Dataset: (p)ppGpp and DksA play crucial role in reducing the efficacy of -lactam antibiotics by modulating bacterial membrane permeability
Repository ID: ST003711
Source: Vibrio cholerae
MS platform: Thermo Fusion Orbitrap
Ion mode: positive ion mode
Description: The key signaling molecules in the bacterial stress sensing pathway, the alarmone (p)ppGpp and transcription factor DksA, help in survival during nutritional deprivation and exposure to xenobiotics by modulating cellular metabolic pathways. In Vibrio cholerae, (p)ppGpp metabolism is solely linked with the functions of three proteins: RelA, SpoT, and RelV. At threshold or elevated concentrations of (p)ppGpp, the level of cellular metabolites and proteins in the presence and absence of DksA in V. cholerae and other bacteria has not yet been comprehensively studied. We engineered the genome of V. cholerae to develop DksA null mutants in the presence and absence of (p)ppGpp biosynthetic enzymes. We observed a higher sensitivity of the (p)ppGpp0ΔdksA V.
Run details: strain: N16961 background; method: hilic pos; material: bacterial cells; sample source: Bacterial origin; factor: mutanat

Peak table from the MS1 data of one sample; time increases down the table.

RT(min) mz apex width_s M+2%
21.94 170.1288 1.4e4 151 -
21.94 474.2682 9.7e3 50 -
21.94 394.3469 5.7e3 50 -
21.94 955.1981 5.7e3 21 -
21.97 178.1339 1.4e4 30 -
22.05 90.0551 5.3e3 21 -
22.08 185.1478 7.3e3 67 -
22.08 329.7645 6.8e3 110 -
22.08 200.1839 6.1e3 74 -
22.08 116.0707 5.9e3 99 -
22.08 614.4506 5.5e3 12 -
22.08 750.3357 5.4e3 50 -
22.11 226.1802 6.4e3 48 -
22.11 192.1747 5.6e3 28 -
22.14 128.1435 1.9e4 30 -
22.14 606.4652 5.9e3 59 -
22.14 941.2928 5.9e3 20 -
22.17 434.3128 8.8e3 21 -
22.17 844.6349 6.2e3 48 -
22.17 511.1942 5.4e3 20 -
22.20 108.0809 7.0e3 51 -
22.20 107.0856 5.4e3 32 -
22.20 464.6616 5.2e3 12 -
22.23 813.7196 5.4e3 9 -
22.26 240.8662 5.9e3 44 -
22.26 194.8549 5.4e3 25 -
22.29 768.3067 7.2e3 69 -
22.29 933.3079 5.5e3 28 -
22.29 706.3534 5.4e3 7 -
22.32 217.1071 6.4e3 25 -
22.32 351.3299 5.4e3 53 -
22.32 137.0459 5.2e3 14 -
22.38 112.0507 7.9e3 12 -
22.38 827.6247 5.5e3 37 -
22.41 973.1696 6.3e3 80 -
22.44 263.2492 6.1e3 98 -
22.47 894.4071 5.6e3 25 -
22.50 274.2459 5.8e3 39 -
22.50 139.0754 5.5e3 37 -
22.50 525.2809 5.3e3 20 -
22.53 909.3454 6.0e3 16 -
22.62 860.5338 5.5e3 57 -
22.73 221.1384 5.6e3 25 -
22.76 98.0602 5.8e3 53 -
22.79 473.2647 5.1e4 7 -
22.79 453.1674 3.7e4 7 -
22.79 865.5645 5.9e3 35 -
